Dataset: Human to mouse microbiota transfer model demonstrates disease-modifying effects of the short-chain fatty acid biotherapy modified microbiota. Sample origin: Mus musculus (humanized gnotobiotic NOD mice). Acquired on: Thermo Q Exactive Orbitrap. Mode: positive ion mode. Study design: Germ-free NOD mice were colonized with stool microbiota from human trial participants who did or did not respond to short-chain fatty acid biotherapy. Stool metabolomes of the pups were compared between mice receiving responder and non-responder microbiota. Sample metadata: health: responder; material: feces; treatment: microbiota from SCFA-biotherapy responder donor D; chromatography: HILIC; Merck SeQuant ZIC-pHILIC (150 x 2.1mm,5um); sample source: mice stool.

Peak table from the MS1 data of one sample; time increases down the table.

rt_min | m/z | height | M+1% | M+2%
3.32 | 512.3371 | 1.5e6 | - | -
3.32 | 399.3629 | 1.5e6 | - | -
3.32 | 958.6468 | 1.4e6 | - | -
3.32 | 344.2595 | 1.3e6 | - | -
3.33 | 535.2713 | 6.2e6 | 37 | -
3.33 | 445.3688 | 4.4e6 | 33 | -
3.33 | 411.3627 | 3.3e6 | - | -
3.33 | 626.4981 | 2.0e6 | - | -
3.33 | 464.3793 | 1.4e6 | - | -
3.33 | 460.3455 | 1.2e6 | - | -
3.35 | 493.2935 | 3.9e6 | 35 | -
3.35 | 428.3381 | 2.8e6 | - | -
3.35 | 573.4026 | 2.0e6 | 45 | -
3.35 | 461.3637 | 1.8e6 | - | -
3.35 | 364.2856 | 1.7e6 | - | -
3.35 | 427.3218 | 1.5e6 | - | -
3.35 | 483.3092 | 1.5e6 | - | -
3.35 | 498.3270 | 1.3e6 | - | -
3.36 | 511.3034 | 4.0e6 | - | -
3.36 | 413.3783 | 3.6e6 | 36 | -
3.36 | 339.2892 | 2.0e6 | - | -
3.36 | 735.5830 | 2.0e6 | - | -
3.36 | 349.2743 | 1.6e6 | - | -
3.36 | 383.3318 | 1.5e6 | - | -
3.36 | 481.2936 | 1.5e6 | - | -
3.36 | 528.3314 | 1.3e6 | - | -
3.36 | 602.5007 | 1.3e6 | - | -
3.38 | 422.3280 | 4.2e6 | - | -
3.38 | 466.3898 | 3.2e6 | 37 | -
3.38 | 362.2698 | 3.0e6 | - | -
3.38 | 443.3543 | 2.5e6 | - | -
3.38 | 338.3422 | 2.0e6 | - | -
3.38 | 401.3424 | 1.7e6 | - | -
3.38 | 429.3400 | 1.5e6 | - | -
3.38 | 417.3373 | 1.4e6 | - | -
3.39 | 337.2736 | 5.2e6 | 28 | -
3.39 | 374.3273 | 3.3e6 | 29 | -
3.39 | 377.2680 | 2.4e6 | - | -
3.39 | 357.3010 | 2.4e6 | - | -
3.39 | 479.3737 | 1.9e6 | 39 | -
